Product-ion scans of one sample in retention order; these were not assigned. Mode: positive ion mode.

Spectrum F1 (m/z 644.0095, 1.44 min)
187.1104	17.2
255.1185	17.2
268.1326	20.4
288.1230	18.5
341.1523	19.1
380.1366	15.3
414.2028	23.6
486.2255	20.2
496.1163	21.0
541.1686	14.5
542.6726	15.6
559.2081	16.4
642.3046	22.8
644.0087	100.0

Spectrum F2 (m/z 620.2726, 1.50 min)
259.0926	7.7
287.9449	7.2
329.9637	7.3
331.9578	13.9
351.9586	11.0
393.9707	18.8
413.9741	13.3
415.9728	20.5
455.9862	21.7
475.9948	27.2
477.9902	35.5
540.0056	100.0
541.0078	14.6
558.0154	33.5

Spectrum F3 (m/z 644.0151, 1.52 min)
129.1052	28.7
148.0631	36.1
152.0633	28.2
208.0959	27.2
405.4828	42.6
444.1009	49.0
457.1996	31.2
496.2065	44.6
508.2474	29.2
521.6505	33.7
530.7654	27.7
559.2188	28.2
642.2626	37.6
644.0183	100.0

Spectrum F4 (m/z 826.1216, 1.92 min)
188.0704	41.0
205.0992	13.0
622.0285	100.0
623.0349	16.5

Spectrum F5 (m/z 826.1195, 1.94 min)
188.0716	42.4
205.0963	9.6
622.0283	100.0
623.0373	11.9

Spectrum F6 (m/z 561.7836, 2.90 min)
120.0818	14.7
136.0753	100.0
137.0770	9.2
217.1343	56.4
218.1367	11.8
230.1147	17.8
235.1440	64.6
236.1459	14.1
245.1302	29.5
263.1417	14.1
337.2222	7.0
430.7164	24.5
431.2188	19.9
502.2672	7.4

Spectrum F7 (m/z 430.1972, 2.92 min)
86.0950	17.1
270.1301	9.3
287.1564	11.3
296.1625	8.8
310.1581	34.0
310.6625	14.6
316.1404	12.1
330.1385	12.9
372.1546	8.6
380.6620	100.0
381.1633	41.0
381.6707	11.3
423.1894	7.2
430.1992	50.9

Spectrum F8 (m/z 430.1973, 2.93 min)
86.0972	11.3
287.1557	10.9
310.1593	23.6
310.6615	17.9
316.1413	17.8
343.1736	9.3
380.6641	100.0
381.1611	84.8
381.6713	25.1
382.1606	9.3
407.1851	8.9
407.6927	9.6
423.1981	9.6
430.1960	73.8

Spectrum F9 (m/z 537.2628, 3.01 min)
86.0976	100.0
120.0814	58.2
128.0954	65.4
155.0806	57.5
173.1296	73.2
198.1135	98.1
215.0959	81.7
216.1208	70.0
262.1096	71.9
313.1539	59.5
325.1762	68.0
348.1674	70.6
361.1742	64.1
510.7467	60.2

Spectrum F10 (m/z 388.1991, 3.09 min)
120.0790	14.3
171.1484	100.0
177.1000	14.9
244.1410	12.0
297.1439	40.2
320.1451	23.8
346.1703	14.0
346.6721	16.6
361.6634	16.0
368.6686	48.4
369.1669	22.1
375.6567	12.7
384.6611	15.9
386.1730	14.8

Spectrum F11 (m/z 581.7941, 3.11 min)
171.1474	29.7
199.1406	13.6
410.2112	10.8
433.1910	11.1
482.7322	20.5
483.2362	10.4
483.7304	17.4
509.2567	24.8
523.2600	18.3
523.7482	15.2
532.2639	73.4
532.7662	59.9
533.2642	19.5
581.7969	100.0

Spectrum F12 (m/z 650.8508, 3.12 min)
173.1287	10.8
201.1236	25.3
213.0886	7.6
230.1143	100.0
231.1186	17.2
252.1337	5.7
300.1929	26.9
337.2231	16.9
365.2182	18.5
463.2548	6.1
484.2947	5.3
594.3263	17.8
609.3385	11.5
610.3414	7.8

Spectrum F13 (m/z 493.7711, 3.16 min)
120.0796	14.4
136.0758	100.0
155.0809	36.4
170.0603	19.4
171.1511	15.0
183.1483	50.2
217.1348	45.8
235.1414	14.6
240.1737	20.8
245.1309	25.1
263.1300	22.5
337.2253	31.2
360.1898	15.6
365.2179	21.7

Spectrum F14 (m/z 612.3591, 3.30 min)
84.0766	22.4
136.0762	42.4
171.1469	57.4
199.1095	21.2
199.1437	83.3
201.1298	22.4
227.1011	41.7
245.1140	84.5
327.1747	21.2
342.1826	21.7
344.1868	70.3
455.2571	25.7
485.7234	23.7
583.3285	100.0

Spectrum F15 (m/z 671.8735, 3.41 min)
129.1007	23.8
169.1312	32.8
197.1276	41.4
205.1467	11.4
296.1948	100.0
297.2015	26.7
344.1849	19.9
377.2181	11.7
395.2656	23.4
440.2603	16.4
491.2138	11.2
503.7582	10.8
557.7477	12.3
671.8691	17.5

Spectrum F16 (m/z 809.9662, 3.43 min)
86.0968	5.6
136.0748	5.0
195.1117	5.3
197.1259	8.1
200.1377	5.0
227.1081	5.0
263.1407	16.7
360.1926	100.0
361.1954	34.6
459.2634	7.4
638.3573	5.3

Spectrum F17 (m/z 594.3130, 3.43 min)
120.0826	7.9
121.0817	9.7
213.1683	9.5
245.1126	100.0
246.1145	20.1
342.1784	36.3
343.1786	7.5
385.9009	8.1
455.2695	7.6
472.3008	16.4
473.0410	7.8
485.9641	7.5
576.0402	8.1
583.3270	24.0

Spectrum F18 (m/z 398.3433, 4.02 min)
112.9898	6.5
115.9610	7.1
130.9448	7.6
167.0757	9.3
175.0584	7.1
182.1226	7.9
193.9862	9.1
194.9274	9.3
215.0371	9.7
246.9171	8.4
261.1167	7.9
283.0082	10.3
357.0433	9.5
398.3384	100.0

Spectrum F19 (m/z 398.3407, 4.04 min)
112.9895	4.6
163.0457	5.0
196.1090	6.0
240.0922	5.2
256.9403	4.9
259.9149	4.8
260.9525	5.1
272.8705	5.3
289.0331	6.1
310.9749	4.8
315.1851	5.5
343.0685	5.0
383.0616	7.4
398.3402	100.0

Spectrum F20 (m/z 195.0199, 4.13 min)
77.0376	10.9
84.9539	6.2
98.0620	15.6
107.0479	38.3
117.0604	6.7
118.9191	7.1
125.0197	8.2
135.0457	100.0
135.0754	7.3
137.0524	6.4
154.0736	7.6
174.8798	8.2
181.0766	6.4
192.0549	7.3

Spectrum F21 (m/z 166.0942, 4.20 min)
80.9426	4.9
84.9602	100.0
92.9046	8.1
98.0580	8.8
103.0550	20.0
104.9584	6.9
112.9903	7.5
120.0789	36.2
122.0841	7.7
123.0898	10.6
128.9510	7.1
141.0264	8.3
151.0427	7.3
151.1290	5.3

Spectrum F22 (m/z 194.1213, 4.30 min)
83.9724	6.3
84.9600	6.9
95.0643	9.6
107.0494	52.7
119.0513	5.0
124.1159	7.7
131.0047	7.4
135.0437	100.0
136.0485	14.9
137.0498	5.4
143.9308	5.1
170.9565	6.4
180.9429	6.0
194.1192	16.6

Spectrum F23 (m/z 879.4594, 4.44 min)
130.0510	14.9
150.9984	15.8
171.0748	21.5
245.1342	14.7
279.1280	15.2
354.1651	14.7
357.2773	100.0
358.2800	23.4
375.2938	18.5
376.2913	17.7
433.2157	18.5
447.0537	16.0
588.7742	19.0
757.2859	14.9

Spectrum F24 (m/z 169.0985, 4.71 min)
81.0696	7.8
84.9584	100.0
88.9506	8.5
102.9695	18.6
104.9669	10.8
112.9691	9.2
133.9980	9.0
149.0690	4.5

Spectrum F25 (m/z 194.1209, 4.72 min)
84.9584	8.1
92.9815	5.7
107.0491	72.6
119.9606	7.2
131.0025	5.4
135.0435	100.0
136.0470	10.2
136.9199	4.5
137.0456	9.0
143.0614	10.5
149.9429	5.5
153.1115	5.7
159.9696	5.1
177.0837	5.8

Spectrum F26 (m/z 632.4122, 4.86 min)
355.2636	100.0
356.2670	28.2
373.2751	21.2
374.2763	5.4
431.2791	11.3
447.2425	14.6
465.2529	24.9
466.2538	6.0
483.2655	6.4

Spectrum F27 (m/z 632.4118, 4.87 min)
337.2516	4.5
355.2635	100.0
356.2678	31.1
373.2744	20.1
374.2783	6.9
431.2756	10.6
447.2415	14.4
448.2489	5.0
465.2537	27.5
466.2565	7.2
483.2617	5.9

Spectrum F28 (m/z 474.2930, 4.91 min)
245.1518	6.8
255.2078	6.7
337.2508	5.8
355.2638	99.3
356.2674	40.6
357.2659	6.3
429.2281	10.5
431.2767	100.0
432.2777	25.5
447.2406	30.6
448.2443	10.3
449.2875	8.3
465.2513	65.3
466.2563	16.9

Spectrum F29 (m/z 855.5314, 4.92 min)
355.2691	11.5
431.2816	24.1
447.2474	41.6
448.2532	12.8
453.2531	9.9
465.2512	100.0
466.2503	26.2
470.2530	8.3
471.2762	7.6
483.2597	34.2
484.2630	8.0
747.8728	7.1
837.5045	9.3
855.5258	75.9

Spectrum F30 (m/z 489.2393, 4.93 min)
80.9479	24.2
107.0875	22.7
199.1486	22.2
213.1673	24.2
411.2207	25.4
420.7277	22.7
429.2317	26.1
431.2790	76.6
433.2368	24.6
447.2429	96.4
453.2624	33.1
454.2677	32.4
465.2522	100.0
466.2530	23.9

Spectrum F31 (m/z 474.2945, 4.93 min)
199.1521	11.1
245.1491	9.2
355.2623	100.0
356.2670	27.0
373.2683	5.7
429.2341	8.2
431.2764	65.3
432.2829	43.7
447.2380	49.1
448.2410	9.1
450.3051	6.0
458.7399	5.7
465.2536	62.9
466.2545	32.0

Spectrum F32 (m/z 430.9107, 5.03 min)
144.9947	73.2
236.9993	64.8
262.0721	69.0
273.0734	49.3
274.8350	59.1
282.8557	60.6
327.1273	49.3
330.9091	49.3
339.1195	64.8
343.9780	93.0
356.1638	49.3
388.9307	100.0
392.2128	53.5
413.1121	63.4

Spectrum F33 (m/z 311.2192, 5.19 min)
84.0793	12.3
100.0384	8.9
100.0736	10.5
151.9294	11.8
167.0218	9.6
176.8877	9.8
190.9137	14.3
200.9160	12.5
206.9602	10.3
210.0928	12.5
252.0676	9.4
260.9337	10.3
272.9309	10.9
311.2206	100.0

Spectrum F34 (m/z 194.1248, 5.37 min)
77.0405	7.8
102.9455	4.8
107.0488	100.0
108.0527	15.6
132.9921	4.8
133.0622	5.9
135.0436	74.3
136.0481	13.2
136.0932	6.9
140.9511	4.4
151.1207	6.3
190.9630	4.4

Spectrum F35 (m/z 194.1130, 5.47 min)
74.9761	8.9
90.9024	11.9
91.0527	5.3
99.0440	7.4
105.0678	6.0
107.0488	63.8
127.0063	8.5
135.0436	100.0
136.0473	5.3
164.0961	6.6
194.1167	12.6

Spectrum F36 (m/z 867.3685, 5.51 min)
90.9749	4.1
132.9898	4.2
154.9445	4.3
194.0147	4.3
200.9517	4.3
225.0054	4.4
250.9517	5.5
453.1671	100.0
454.1678	26.7
455.1707	18.3
469.2646	4.3
532.7705	4.2
654.3335	4.2
832.9152	6.3

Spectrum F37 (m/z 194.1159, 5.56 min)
77.0398	8.3
84.9600	6.5
107.0480	100.0
108.9146	8.3
114.9468	7.9
118.9135	10.2
119.0282	9.4
135.0440	48.9
136.0476	13.8
146.0156	5.4
149.0618	6.3
158.0606	12.5
181.0281	4.2
194.1161	16.0

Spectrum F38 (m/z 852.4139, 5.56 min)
141.1016	4.3
158.9642	4.2
167.0247	5.7
437.1949	100.0
438.1994	21.8
439.1940	13.4
441.2072	6.2
626.0049	7.8

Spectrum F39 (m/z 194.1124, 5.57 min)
84.9404	11.0
84.9574	11.7
95.0492	18.9
100.9867	12.1
105.0723	11.4
107.0491	51.8
108.0501	10.7
121.0291	9.8
124.0909	13.5
135.0453	100.0
135.0766	11.4
136.0509	10.7
152.9328	13.5
190.9154	10.3

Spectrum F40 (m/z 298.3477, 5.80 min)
102.1291	6.2
149.0188	6.1
159.0809	7.1
172.9190	6.8
181.0301	8.4
184.2079	6.4
186.2216	46.9
187.2213	8.6
204.8798	8.7
214.2566	10.2
217.0851	11.5
257.2535	5.7
270.1383	6.8
298.3499	100.0

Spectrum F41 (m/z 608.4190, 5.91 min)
357.2786	100.0
358.2837	24.9
359.2893	4.3
431.2452	12.4
432.2522	4.9
449.2568	20.9
450.2621	4.6
467.2685	16.6
468.2766	4.6

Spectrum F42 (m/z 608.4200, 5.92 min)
339.2656	6.5
357.2800	100.0
358.2827	29.1
412.2729	5.4
431.2461	16.1
449.2575	25.4
450.2622	6.2
467.2685	14.7
468.2679	5.1

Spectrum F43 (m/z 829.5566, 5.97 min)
415.2822	21.3
437.1604	4.4
437.1941	30.3
437.2623	100.0
438.1928	6.1
438.2696	29.5
635.3875	4.6
756.5360	4.6
757.5181	5.6
825.5661	4.1
829.5615	34.4

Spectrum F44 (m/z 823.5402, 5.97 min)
357.2821	14.8
415.2823	9.0
431.2381	22.9
431.2718	11.0
437.2651	52.3
449.2559	34.4
450.2587	10.8
455.2767	8.3
467.2706	35.8
468.2728	11.1
618.3861	9.3
627.3989	13.3
628.3979	11.0
823.5364	100.0

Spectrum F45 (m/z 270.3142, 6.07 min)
80.9454	7.6
115.0059	8.4
128.9842	7.3
149.0111	7.8
178.7996	7.3
186.2180	7.3
187.2312	11.1
199.1544	4.7
213.0727	9.3
249.0897	12.2
254.2503	9.8
270.3174	100.0

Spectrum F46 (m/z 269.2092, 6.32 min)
81.0670	27.1
109.0909	32.2
133.0639	61.0
150.0583	48.3
154.1225	29.7
165.1667	32.2
186.2190	100.0
254.0188	22.9
267.1478	23.7

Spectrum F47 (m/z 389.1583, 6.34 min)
142.0728	12.0
157.1022	10.6
175.0376	9.3
211.0249	45.9
227.0592	10.8
229.0363	49.9
247.0477	100.0
248.0490	24.6
283.2483	10.6
287.0586	28.0
289.0384	13.5
305.0693	43.2
323.0777	12.0
387.2306	17.2

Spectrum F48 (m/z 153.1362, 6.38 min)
98.0872	8.1
100.0956	9.4
124.0861	8.6
125.1045	11.6
135.0233	5.0
153.1383	100.0

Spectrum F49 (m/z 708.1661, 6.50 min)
110.0577	44.3
128.0913	59.8
158.9631	52.6
200.9473	76.3
227.9619	46.4
242.9379	52.6
252.8780	100.0
254.8731	52.6
256.9629	47.4
301.0285	53.6
301.1601	45.3
310.9337	61.8
386.1779	45.3
708.1722	82.5

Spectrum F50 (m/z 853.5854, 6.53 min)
90.9770	11.2
175.9584	7.4
200.9474	11.2
227.1351	8.6
242.9034	7.4
252.8733	8.4
310.9216	10.4
378.9176	11.4
417.0377	11.4
582.8810	9.6
598.8951	8.8
611.9071	10.2
774.9609	11.0
853.5926	100.0

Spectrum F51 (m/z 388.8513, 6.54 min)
91.0570	12.6
167.0551	15.8
168.0651	14.6
169.0502	14.3
207.0303	10.2
218.1107	11.7
223.0651	52.7
225.0423	100.0
226.0454	24.8
226.9612	10.2
227.0592	12.6
244.0515	11.4
281.0536	32.8
299.0620	35.4

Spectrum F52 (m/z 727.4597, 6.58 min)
85.0292	8.1
122.1022	11.1
128.9509	7.9
190.2346	8.9
199.0965	7.7
218.9165	8.1
252.8768	10.1
305.8564	9.7
320.8587	16.0
387.2131	7.9
456.8444	8.5
610.9719	11.9
725.1052	8.7
727.4576	100.0

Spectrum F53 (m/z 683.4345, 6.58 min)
174.9546	8.7
179.0706	9.4
190.9995	12.7
218.9260	10.3
330.8415	9.6
343.1881	7.0
359.0281	7.0
410.8954	7.0
430.9153	8.2
446.9061	7.5
455.2092	8.2
634.8341	8.2
681.3643	7.7
683.4318	100.0

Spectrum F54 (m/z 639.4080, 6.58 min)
136.0476	9.7
156.0804	11.0
158.9622	8.1
200.9518	9.0
226.9505	9.7
232.9117	8.3
254.9029	8.3
283.2642	13.3
285.8135	8.8
306.1892	10.8
366.1543	10.3
501.1652	8.8
505.2450	10.3
639.4079	100.0

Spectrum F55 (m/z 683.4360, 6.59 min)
162.9996	4.6
174.9469	3.9
216.9265	4.8
234.1241	4.3
243.9416	4.2
273.0099	3.7
299.0620	6.1
299.1667	4.5
347.2572	3.6
368.8857	3.6
388.8664	5.2
411.2549	3.5
518.1987	4.1
683.4285	100.0

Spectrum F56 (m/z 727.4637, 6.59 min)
90.9787	6.4
177.1260	6.7
207.9592	6.1
221.1208	7.7
226.9524	6.1
252.8756	10.6
254.9843	7.6
320.8627	22.1
326.8155	6.1
338.3450	6.2
394.3125	6.5
509.7099	6.7
688.0363	5.9
727.4641	100.0

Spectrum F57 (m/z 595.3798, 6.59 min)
83.0600	5.0
121.0270	9.1
200.0968	5.8
252.8791	15.0
254.8835	5.8
264.0972	8.2
264.9305	7.0
287.1429	5.1
402.8947	5.6
423.8718	5.6
427.4944	5.1
509.2696	7.3
592.8782	5.0
595.3793	100.0

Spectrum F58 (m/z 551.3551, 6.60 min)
90.9758	6.6
140.0704	8.1
158.9682	10.5
164.9192	5.9
187.8177	8.1
208.9080	5.1
247.0526	6.9
345.2348	6.2
346.2438	9.2
375.2074	5.7
417.2945	5.5
438.2686	9.4
549.5051	7.4
551.3558	100.0

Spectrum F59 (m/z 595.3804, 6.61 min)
169.0459	5.5
184.8892	18.5
200.9567	6.8
213.0541	10.2
214.1231	7.7
252.8772	29.3
254.8679	5.5
255.0824	5.8
346.9895	6.5
349.2062	5.8
394.3429	5.8
443.9182	10.7
509.2763	7.2
595.3824	100.0

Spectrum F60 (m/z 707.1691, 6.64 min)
128.9521	6.7
158.9656	6.1
197.1763	5.9
198.9965	8.4
200.9539	21.8
226.9503	6.5
314.9434	6.8
368.8848	6.2
392.8270	6.1
457.1198	6.1
573.2422	7.2
672.7894	7.6
704.8229	7.3
707.1711	100.0

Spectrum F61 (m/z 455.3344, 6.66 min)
84.0622	7.4
90.9774	13.9
123.1186	9.5
125.0240	6.9
180.9275	5.6
184.8883	20.9
185.8945	8.6
252.8862	10.1
283.2616	6.4
313.2068	8.3
322.1568	8.6
345.2701	7.4
449.2935	6.4
455.3353	100.0

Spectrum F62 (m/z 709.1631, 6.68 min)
90.9789	6.1
128.9516	10.6
158.9667	7.2
184.8914	6.1
200.9584	17.0
226.9465	10.3
304.8568	6.0
350.1282	5.8
402.1271	6.9
478.2097	9.3
705.4716	6.1
707.1671	100.0
707.5015	18.7
709.1642	31.2

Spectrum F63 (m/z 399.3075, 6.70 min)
115.0382	7.6
128.9532	10.0
184.8819	4.2
218.9677	3.3
271.1099	4.3
379.3140	9.0
399.3050	100.0

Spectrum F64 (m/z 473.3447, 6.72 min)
90.9781	10.2
132.9917	9.6
133.0996	6.9
198.1278	7.7
200.9559	20.6
205.9873	8.6
214.0634	9.4
223.1742	9.0
240.9084	7.3
241.9252	7.7
250.1790	7.1
252.8769	8.3
331.1584	9.8
473.3414	100.0

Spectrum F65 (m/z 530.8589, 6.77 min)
90.9749	94.1
158.9622	100.0
184.8881	48.0
192.9203	35.3
197.0400	39.2
224.8772	35.3
226.9528	85.3
255.2330	31.4
256.2622	33.3
283.2609	30.4
326.9374	37.3
443.4208	30.4
513.5273	53.9
514.3608	32.3

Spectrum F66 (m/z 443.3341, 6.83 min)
90.9750	6.7
128.9522	13.1
226.9040	4.9
229.0912	5.5
243.1416	4.0
262.8697	5.5
284.8395	9.4
359.0334	4.4
360.0209	6.7
362.9842	5.5
377.2469	4.2
438.6564	3.5
441.2580	4.7
443.3323	100.0

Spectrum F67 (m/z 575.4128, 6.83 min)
90.9751	8.2
128.9533	10.8
183.1713	9.7
184.8874	10.2
185.8898	9.7
200.9535	18.2
310.9230	8.5
320.8570	9.7
357.3130	7.8
388.3211	11.8
390.3516	12.3
437.3140	9.7
438.1861	8.9
575.4169	100.0

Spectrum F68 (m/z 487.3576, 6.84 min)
90.9787	11.5
158.9628	6.1
216.9258	3.9
218.9190	4.3
226.9469	4.3
240.0535	4.9
345.1822	3.8
421.3551	3.8
430.2667	3.8
440.2658	4.4
468.3640	3.6
469.3383	5.5
485.1133	6.8
487.3602	100.0

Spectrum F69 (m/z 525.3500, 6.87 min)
83.0488	12.0
188.9747	11.1
204.0715	10.9
252.8782	19.3
313.2812	10.9
320.8662	11.6
347.0959	9.7
389.2099	9.9
434.6752	11.8
519.4418	13.7
519.7971	10.4
522.5941	71.5
523.6022	32.8
525.3505	100.0

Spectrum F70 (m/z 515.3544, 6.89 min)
88.0760	21.4
123.1227	10.7
158.9678	10.1
175.0285	10.1
256.2638	87.8
257.2690	38.7
283.2624	100.0
284.2634	17.7
487.3718	10.7
512.5029	30.7
513.2010	15.4
513.4602	11.7
513.5109	32.9
515.3557	92.6

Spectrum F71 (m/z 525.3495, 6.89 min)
90.9773	19.4
123.1179	11.1
184.8907	27.7
223.1683	10.3
252.8746	52.4
262.8620	12.3
301.8718	11.3
387.2977	14.9
457.3352	12.8
460.1424	11.3
522.3013	13.9
522.5853	22.7
523.6034	28.7
525.3514	100.0

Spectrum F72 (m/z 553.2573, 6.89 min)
80.9473	10.5
90.9773	9.5
182.9020	5.5
216.9229	14.6
221.1766	8.6
299.3540	8.6
411.2122	5.8
419.1826	12.5
492.2468	5.7
505.2480	6.9
550.6237	24.3
551.3712	8.9
551.6307	25.9
553.2559	100.0

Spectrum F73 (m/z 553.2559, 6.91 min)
83.0580	3.2
167.0791	2.9
200.9621	2.9
226.9529	6.4
298.3476	3.0
406.2993	2.8
415.2871	4.7
419.1838	11.1
420.2029	3.7
437.2671	3.5
550.5504	4.7
550.6329	15.9
551.6320	12.6
553.2573	100.0

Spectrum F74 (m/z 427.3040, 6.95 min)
90.9765	100.0
115.0620	10.3
140.0639	8.2
158.9638	40.8
184.8897	16.5
186.8981	10.5
226.9490	19.7
244.8367	10.1
246.1198	8.2
313.3063	8.2
350.9986	11.5
386.2610	8.9
425.2841	48.2
427.3074	87.5

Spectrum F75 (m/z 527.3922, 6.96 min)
84.1184	3.3
90.9762	4.6
184.8879	9.5
199.0019	3.1
252.8744	13.7
253.8825	3.1
258.2834	2.6
279.1558	2.9
284.8759	2.5
325.9690	3.1
524.6036	2.5
525.2794	2.8
525.3603	2.4
527.3891	100.0

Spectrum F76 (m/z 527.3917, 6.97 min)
158.9625	4.8
184.8888	10.2
185.8888	6.2
200.9499	3.6
222.9712	2.2
226.9465	2.2
252.8702	6.4
279.1560	2.6
296.1649	3.1
309.1318	2.1
329.7908	2.9
524.8543	2.7
525.3618	2.2
527.3904	100.0

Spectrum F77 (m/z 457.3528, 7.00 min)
90.9773	6.1
123.0425	5.7
124.0352	8.1
135.0802	6.5
184.8884	42.3
226.8810	7.4
227.2164	5.7
252.8714	5.8
283.2624	6.0
322.8224	5.4
337.2332	6.5
455.2919	9.0
455.3313	9.7
457.3495	100.0

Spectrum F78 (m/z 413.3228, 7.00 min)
80.9466	6.8
90.9810	7.0
142.9529	6.4
158.9693	4.9
169.0588	4.2
179.0677	5.6
210.0443	4.5
216.9190	6.7
233.2031	10.2
245.1123	13.3
350.3149	5.0
354.1776	3.4
372.1644	9.1
413.3253	100.0

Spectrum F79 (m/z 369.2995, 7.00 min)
133.0881	9.1
146.0851	12.3
163.0052	5.2
171.0483	10.6
184.8891	23.0
266.9970	13.3
285.2919	13.1
301.2109	9.4
324.3264	11.4
327.0415	9.6
366.7516	5.7
367.2408	9.9
367.2850	7.7
369.2964	100.0

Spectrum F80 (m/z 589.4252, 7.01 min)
103.0105	5.5
182.8945	8.5
184.8885	8.9
216.9209	7.0
252.8762	29.4
320.8588	7.4
321.8718	6.0
337.9444	5.3
350.1649	5.6
475.2223	7.3
508.7638	5.7
546.9970	5.3
586.4956	6.1
589.4263	100.0

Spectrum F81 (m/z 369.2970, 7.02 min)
86.0980	6.9
109.0997	8.5
132.0985	11.5
138.9965	7.5
163.0325	10.1
184.8879	54.5
241.1262	9.5
267.0043	9.9
284.2885	7.7
285.2906	6.7
293.1374	7.5
352.2578	8.7
367.2089	6.1
369.2966	100.0

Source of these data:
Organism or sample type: Lactobacillus gasseri
MS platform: maXis
Material: bacterial culture
Medium: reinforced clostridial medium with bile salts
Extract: methanol
Strain: Lactobacillus gasseri EX336960VC01
Time: 72 h anaerobic incubation
Method: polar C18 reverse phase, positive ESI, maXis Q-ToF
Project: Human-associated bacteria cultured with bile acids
